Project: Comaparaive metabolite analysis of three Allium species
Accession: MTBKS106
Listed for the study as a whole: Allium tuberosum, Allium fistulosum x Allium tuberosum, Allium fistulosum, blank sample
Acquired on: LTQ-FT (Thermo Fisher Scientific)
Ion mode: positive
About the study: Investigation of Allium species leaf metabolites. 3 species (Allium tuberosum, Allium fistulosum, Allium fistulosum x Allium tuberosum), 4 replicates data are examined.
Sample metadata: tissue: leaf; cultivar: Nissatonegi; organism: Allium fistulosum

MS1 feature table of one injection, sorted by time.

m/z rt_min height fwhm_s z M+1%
1176.704 51.16 1.9e4 10 - -
1495.674 51.19 1.5e4 12 - -
941.289 51.19 1.5e4 43 - -
308.001 51.21 5.7e4 135 - -
926.273 51.21 5.4e4 130 - -
755.243 51.21 1.4e4 22 - -
702.202 51.24 3.0e4 86 - -
1073.317 51.24 1.8e4 18 - -
1086.333 51.24 1.5e4 17 - -
540.606 51.24 1.5e4 10 3 91
617.423 51.27 9.3e4 15 1 59
616.410 51.27 1.7e4 13 - -
642.201 51.27 1.5e4 65 - -
601.428 51.30 6.4e4 24 1 41
378.040 51.30 5.9e4 151 - -
618.423 51.30 2.7e4 13 - -
519.133 51.30 1.7e4 12 - -
600.415 51.30 1.6e4 33 - -
378.029 51.33 5.2e4 79 - -
649.127 51.33 2.5e4 68 - -
619.449 51.33 1.9e4 18 - -
873.183 51.33 1.6e4 22 - -
1119.638 51.35 2.0e4 15 2 103
721.456 51.35 1.9e4 13 - -
1015.308 51.38 1.4e4 13 - -
742.198 51.41 4.0e4 119 1 63
964.258 51.41 2.9e4 90 - -
1002.293 51.41 1.7e4 24 - -
818.919 51.41 1.7e4 8 - -
703.201 51.41 1.6e4 15 - -
610.244 51.41 1.4e4 45 - -
702.243 51.41 1.3e4 37 - -
798.165 51.41 1.2e4 34 - -
924.276 51.44 9.3e4 178 - -
890.239 51.44 3.0e4 125 - -
376.027 51.44 1.3e4 83 - -
380.037 51.47 2.5e4 23 - -
555.168 51.47 1.6e4 53 - -
556.174 51.52 7.8e4 406 1 24
702.202 51.52 3.9e4 63 - -
1077.295 51.52 3.4e4 17 1 67
669.175 51.52 3.3e4 210 - -
463.132 51.52 2.8e4 59 - -
723.146 51.52 2.7e4 125 - -
645.208 51.52 1.3e4 19 - -
554.169 51.55 4.4e4 190 - -
519.132 51.55 1.8e4 21 - -
371.102 51.58 3.7e4 12 - -
930.620 51.58 2.7e4 23 - -
589.485 51.58 2.1e4 17 - -
553.598 51.58 1.9e4 17 - -
269.811 51.58 1.4e4 14 - -
963.258 51.61 3.5e4 158 - -
609.240 51.61 2.4e4 52 - -
614.486 51.61 2.0e4 39 - -
667.166 51.61 1.9e4 39 - -
1094.245 51.61 1.6e4 16 - -
540.605 51.61 1.5e4 9 - -
538.142 51.61 1.4e4 51 - -
951.574 51.64 2.6e4 16 - -
810.874 51.64 1.8e4 87 - -
237.188 51.64 1.4e4 54 - -
610.296 51.70 4.7e4 21 - -
625.278 51.70 1.6e4 7 - -
968.603 51.70 1.5e4 7 - -
382.030 51.73 3.9e4 35 - -
817.215 51.73 1.7e4 65 - -
716.217 51.73 1.6e4 81 - -
520.146 51.73 1.4e4 14 - -
309.998 51.76 4.8e4 67 - -
378.029 51.76 4.8e4 27 - -
1124.725 51.76 2.7e4 23 - -
930.232 51.76 1.6e4 21 - -
780.527 51.76 1.5e4 23 - -
810.455 51.76 1.3e4 20 - -
610.275 51.79 8.0e4 330 - -
371.102 51.79 4.0e4 13 - -
889.238 51.79 4.0e4 133 - -
1253.540 51.79 2.6e4 145 1 93
744.196 51.79 1.6e4 13 - -
670.177 51.82 1.2e4 28 - -
376.032 51.85 5.8e4 17 - -
553.263 51.85 2.3e4 45 - -
941.290 51.85 2.2e4 44 - -
519.133 51.85 1.7e4 46 - -
271.188 51.85 1.5e4 46 - -
376.020 51.85 1.2e4 27 - -
925.276 51.88 7.3e4 178 - -
470.359 51.88 2.7e4 100 - -
702.230 51.88 2.1e4 37 - -
1087.330 51.88 1.5e4 9 - -
629.185 51.88 1.4e4 42 - -
892.235 51.88 1.4e4 35 - -
965.303 51.91 2.1e4 94 1 94
818.988 51.91 1.9e4 22 - -
812.424 51.91 1.8e4 41 - -
966.255 51.91 1.4e4 68 - -
1272.691 51.91 1.4e4 32 - -
663.456 51.91 1.3e4 50 - -
382.030 51.94 3.0e4 84 - -
607.267 51.94 2.8e4 66 - -
569.192 51.94 1.9e4 51 - -
371.102 51.97 3.5e4 23 - -
311.995 51.97 2.0e4 67 - -
928.270 51.97 1.5e4 20 - -
570.459 52.00 1.6e4 13 - -
575.107 52.03 3.0e4 141 - -
732.550 52.03 2.6e4 21 1 54
1002.291 52.03 1.7e4 28 - -
1340.848 52.03 1.6e4 19 1 129
539.139 52.03 1.3e4 26 - -
960.601 52.07 4.8e4 17 1 85
1176.703 52.07 2.9e4 15 - -
948.203 52.07 2.1e4 90 - -
352.322 52.07 1.9e4 11 - -
520.144 52.07 1.7e4 24 - -
945.182 52.07 1.4e4 9 - -
967.301 52.10 1.7e4 24 - -
939.292 52.13 4.7e4 65 1 73
810.437 52.13 3.3e4 73 - -
798.166 52.13 2.4e4 30 - -
609.313 52.13 2.0e4 43 - -
280.249 52.16 1.6e4 43 - -
810.373 52.16 1.2e4 33 - -
1125.654 52.19 2.8e4 104 - -
521.138 52.19 2.3e4 89 - -
556.165 52.19 1.4e4 44 - -
704.198 52.19 1.4e4 142 - -
768.565 52.22 3.1e4 24 - -
929.231 52.22 2.4e4 59 - -
1039.495 52.22 2.0e4 37 - -
628.218 52.22 1.4e4 52 - -
938.292 52.25 6.5e4 87 - -
401.285 52.25 5.2e4 13 1 40
378.029 52.25 4.0e4 13 - -
797.166 52.25 3.7e4 50 - -
1012.281 52.25 1.6e4 61 - -
998.265 52.25 1.3e4 33 - -
945.206 52.29 5.6e4 59 1 64
1005.250 52.29 1.8e4 28 - -
589.485 52.29 1.6e4 22 - -
1359.821 52.29 1.6e4 17 - -
776.204 52.29 1.4e4 28 - -
611.181 52.29 1.2e4 11 - -
778.233 52.32 4.5e4 180 - -
359.753 52.32 1.3e4 15 - -
608.271 52.32 1.3e4 17 - -
792.248 52.35 3.0e4 97 - -
716.571 52.35 2.9e4 30 - -
871.186 52.35 2.9e4 76 1 83
705.213 52.35 2.7e4 137 - -
818.987 52.35 2.0e4 60 - -
1093.245 52.35 2.0e4 50 - -
1095.242 52.35 1.7e4 33 - -
1140.700 52.35 1.4e4 64 - -
850.235 52.38 1.8e4 28 - -
930.232 52.38 1.8e4 35 - -
797.402 52.38 1.5e4 17 - -
642.224 52.38 1.3e4 28 - -
1019.225 52.41 4.7e4 50 1 87
1254.544 52.41 2.7e4 20 - -
1003.251 52.41 2.4e4 45 1 86
1023.225 52.41 1.6e4 22 - -
611.278 52.41 1.3e4 40 - -
725.143 52.41 1.3e4 11 - -
947.204 52.44 3.2e4 74 - -
371.102 52.44 2.7e4 18 - -
630.204 52.44 1.8e4 78 - -
829.512 52.44 1.6e4 13 - -
813.376 52.44 1.6e4 35 - -
378.029 52.47 4.2e4 22 - -
694.500 52.47 1.9e4 37 - -
686.190 52.47 1.7e4 42 - -
311.995 52.47 1.5e4 29 - -
700.539 52.50 1.6e4 8 - -
595.157 52.50 1.5e4 18 - -
897.632 52.53 4.5e4 124 1 64
1022.223 52.53 2.4e4 66 - -
629.206 52.53 2.1e4 11 - -
739.356 52.53 1.5e4 30 - -
309.998 52.56 4.2e4 22 - -
1041.491 52.56 2.1e4 71 - -
776.219 52.56 1.7e4 36 - -
891.284 52.56 1.4e4 26 - -
718.213 52.56 1.3e4 33 - -
610.214 52.59 1.5e4 65 - -
642.199 52.59 1.3e4 46 - -
1040.323 52.62 1.9e4 83 - -
719.229 52.62 1.7e4 40 - -
776.253 52.62 1.3e4 48 - -
1038.492 52.65 3.0e4 84 - -
702.202 52.65 2.8e4 42 1 44
1040.488 52.65 2.6e4 88 - -
965.255 52.65 2.3e4 37 1 52
619.439 52.65 2.2e4 16 - -
1002.294 52.65 1.3e4 20 - -
1271.688 52.68 1.5e4 52 1 106
1088.330 52.71 2.0e4 62 - -
391.285 52.71 1.5e4 13 - -
617.423 52.74 9.4e4 16 1 46
489.281 52.74 5.2e4 27 2 55
939.610 52.74 4.4e4 25 1 60
962.595 52.74 3.0e4 35 - -
601.427 52.74 2.5e4 26 - -
617.411 52.74 1.5e4 18 - -
609.313 52.74 1.3e4 61 - -
1142.667 52.77 1.9e4 68 - -
378.029 52.80 4.2e4 29 - -
609.240 52.80 1.6e4 29 - -
608.269 52.80 1.3e4 11 - -
379.039 52.83 1.0e5 23 - -
777.556 52.83 6.8e4 23 1 51
371.102 52.83 3.0e4 54 - -
615.489 52.83 2.0e4 20 - -
956.609 52.83 1.8e4 30 - -
958.584 52.87 5.0e4 20 2 100
970.652 52.87 4.4e4 30 1 58
814.991 52.87 2.9e4 35 1 38
702.230 52.87 1.7e4 25 - -
812.995 52.87 1.7e4 59 - -
235.183 52.90 9.7e4 7 - -
961.592 52.90 5.0e4 37 - -
816.989 52.90 3.3e4 60 - -
853.252 52.90 1.5e4 35 - -
309.998 52.93 4.0e4 14 - -
1009.665 52.93 2.8e4 25 1 78
554.186 52.93 2.0e4 16 - -
1315.651 52.93 1.8e4 32 1 95
667.166 52.93 1.5e4 41 - -
744.196 52.93 1.4e4 11 - -
999.267 52.93 1.3e4 33 - -
311.995 52.96 1.8e4 36 - -
608.285 52.96 1.8e4 9 - -
977.567 52.96 1.7e4 23 - -
810.374 52.96 1.6e4 41 - -
1279.724 52.98 2.7e4 30 2 148
1023.564 52.98 2.0e4 32 - -
1215.575 53.01 6.7e4 19 - -
569.193 53.01 2.3e4 24 - -
716.214 53.01 1.4e4 36 - -
607.282 53.04 4.9e4 19 1 40
1139.697 53.04 2.5e4 47 - -
1124.759 53.04 1.5e4 36 - -
612.211 53.04 1.2e4 12 - -
309.998 53.07 4.0e4 76 - -
1253.540 53.07 1.4e4 13 - -
810.941 53.07 1.4e4 34 - -
718.214 53.07 1.3e4 22 - -
1216.577 53.10 4.9e4 19 1 47
1004.252 53.10 2.4e4 22 1 82
739.356 53.10 1.7e4 10 - -
694.499 53.10 1.6e4 16 - -
947.203 53.10 1.5e4 12 - -
799.163 53.10 1.4e4 12 - -
629.277 53.10 1.3e4 12 - -
1139.558 53.12 2.3e4 9 1 49
872.186 53.12 2.2e4 25 - -
645.209 53.12 1.3e4 10 - -
1019.225 53.15 4.3e4 21 1 81
1087.332 53.15 3.6e4 22 - -
1123.720 53.15 3.5e4 11 - -
610.296 53.15 3.2e4 40 - -
702.202 53.15 2.9e4 42 - -
1039.322 53.15 2.3e4 74 - -
607.309 53.15 1.8e4 17 - -
810.438 53.15 1.7e4 33 1 50
790.252 53.18 6.5e4 105 1 59
1093.245 53.18 1.8e4 16 1 102
1041.320 53.18 1.6e4 81 - -
1495.672 53.18 1.6e4 15 - -
642.201 53.21 1.7e4 42 - -
793.248 53.21 1.7e4 69 - -
1016.307 53.21 1.2e4 25 - -
703.201 53.23 1.3e4 72 - -
1111.134 53.26 3.4e4 15 2 79
1123.754 53.26 2.4e4 80 - -
1103.711 53.26 1.4e4 25 - -
599.431 53.28 8.2e4 13 1 42
583.407 53.28 3.9e4 13 1 50
565.397 53.28 1.4e4 10 - -
649.413 53.31 1.4e4 12 - -
565.406 53.33 6.8e4 13 1 50
1110.633 53.33 3.0e4 13 - -
435.291 53.33 2.5e4 13 - -
615.395 53.33 1.9e4 13 - -
862.513 53.33 1.4e4 7 - -
1273.742 53.46 2.0e4 10 - -
1089.330 53.46 1.6e4 59 - -
793.249 53.46 1.5e4 13 - -
1039.495 53.46 1.5e4 11 - -
878.640 53.46 1.5e4 18 - -
612.292 53.46 1.3e4 24 - -
716.248 53.46 1.3e4 8 - -
1386.841 53.48 5.2e4 37 1 46
794.565 53.48 3.5e4 38 - -
816.989 53.48 2.0e4 11 - -
716.217 53.48 1.7e4 44 1 58
808.580 53.48 1.6e4 34 1 65
1040.322 53.48 1.5e4 16 1 85
719.230 53.48 1.5e4 35 - -
818.986 53.48 1.3e4 8 - -
799.537 53.51 5.2e4 43 1 54
847.610 53.51 4.1e4 37 - -
1123.720 53.51 3.5e4 19 - -
1198.697 53.51 2.5e4 43 2 131
1186.310 53.51 1.9e4 8 - -
1142.665 53.51 1.6e4 17 - -
810.605 53.51 1.5e4 13 - -
1012.281 53.51 1.5e4 16 1 61
594.158 53.51 1.3e4 16 - -
853.253 53.51 1.3e4 10 - -
1152.592 53.54 3.3e4 34 1 70
1132.747 53.54 3.2e4 19 1 73
861.625 53.54 2.4e4 32 1 63
864.625 53.54 2.0e4 24 - -
615.511 53.54 2.0e4 22 - -
1012.737 53.54 1.5e4 31 - -
1038.492 53.54 1.4e4 13 - -
1385.838 53.56 6.4e4 39 - -
796.529 53.56 6.1e4 31 2 96
408.254 53.56 3.9e4 16 2 53
615.489 53.56 3.6e4 21 1 40
815.511 53.56 3.2e4 14 - -
1184.807 53.56 2.7e4 16 2 150
814.992 53.56 2.5e4 10 - -
1155.592 53.56 1.9e4 32 1 60
1124.725 53.59 2.3e4 17 1 36
1119.735 53.59 2.1e4 43 - -
848.613 53.59 2.1e4 39 - -
656.528 53.59 2.0e4 31 - -
555.168 53.59 1.3e4 14 - -
808.599 53.62 7.2e4 43 - -
1385.775 53.62 1.2e4 43 1 108
794.600 53.64 2.1e4 34 - -
777.539 53.64 1.9e4 32 - -
649.412 53.64 1.5e4 19 - -
565.397 53.64 1.4e4 18 - -
435.291 53.67 3.6e4 11 - -
602.431 53.72 8.5e4 13 1 18
599.372 53.72 7.9e4 16 1 30
565.406 53.72 7.4e4 14 1 39
615.396 53.72 2.8e4 23 1 43
599.362 53.72 2.4e4 11 - -
661.413 53.72 2.0e4 13 - -
1097.246 53.72 1.6e4 13 - -
809.602 53.75 4.3e4 40 - -
583.407 53.75 2.4e4 14 - -
1011.732 53.75 1.5e4 31 - -
702.202 53.80 2.1e4 73 - -
861.508 53.85 2.5e4 48 - -
615.490 53.85 2.2e4 12 - -
795.568 53.85 1.8e4 15 - -
798.034 53.85 1.3e4 20 - -
851.236 53.85 1.3e4 24 - -
1103.709 53.85 1.3e4 14 - -
1225.704 53.88 6.7e4 31 1 87
408.254 53.88 3.3e4 12 - -
627.380 53.88 1.3e4 57 - -
308.001 53.91 4.3e4 78 - -
639.404 53.91 3.7e4 29 1 55
655.380 53.91 1.5e4 7 - -
792.446 54.03 1.6e4 43 - -
282.279 54.06 5.0e4 5 - -
381.036 54.06 3.9e4 50 - -
793.250 54.06 1.9e4 22 - -
1227.711 54.08 2.6e4 32 - -
723.146 54.08 2.2e4 65 - -
1139.696 54.08 1.9e4 68 - -
609.313 54.08 1.4e4 50 - -
810.373 54.08 1.4e4 26 - -
1148.337 54.08 1.3e4 12 - -
641.516 54.11 4.0e4 22 1 38
816.989 54.11 2.8e4 31 - -
628.219 54.11 1.7e4 24 - -
1075.315 54.11 1.6e4 59 - -
982.654 54.14 6.6e4 24 1 58
1000.294 54.14 6.3e4 73 - -
1271.738 54.14 3.3e4 68 1 103
814.992 54.14 2.7e4 29 - -
1005.249 54.14 2.5e4 54 - -
996.668 54.14 2.2e4 21 - -
818.987 54.14 1.7e4 33 - -
594.158 54.14 1.6e4 73 - -
776.219 54.14 1.5e4 24 1 48
702.231 54.14 1.3e4 30 - -
852.253 54.17 3.4e4 76 - -
612.292 54.17 1.6e4 33 - -
1124.758 54.17 1.5e4 71 - -
469.355 54.20 7.8e4 213 - -
1141.666 54.20 4.8e4 76 1 41
1073.316 54.20 2.6e4 71 - -
1292.734 54.20 1.8e4 10 2 87
323.306 54.20 1.7e4 7 - -
855.210 54.20 1.4e4 22 - -
999.266 54.20 1.3e4 86 - -
938.292 54.23 4.9e4 71 - -
1086.332 54.23 3.5e4 62 1 100
987.609 54.23 2.4e4 21 - -
612.211 54.23 1.4e4 42 - -
1020.225 54.26 5.2e4 61 1 86
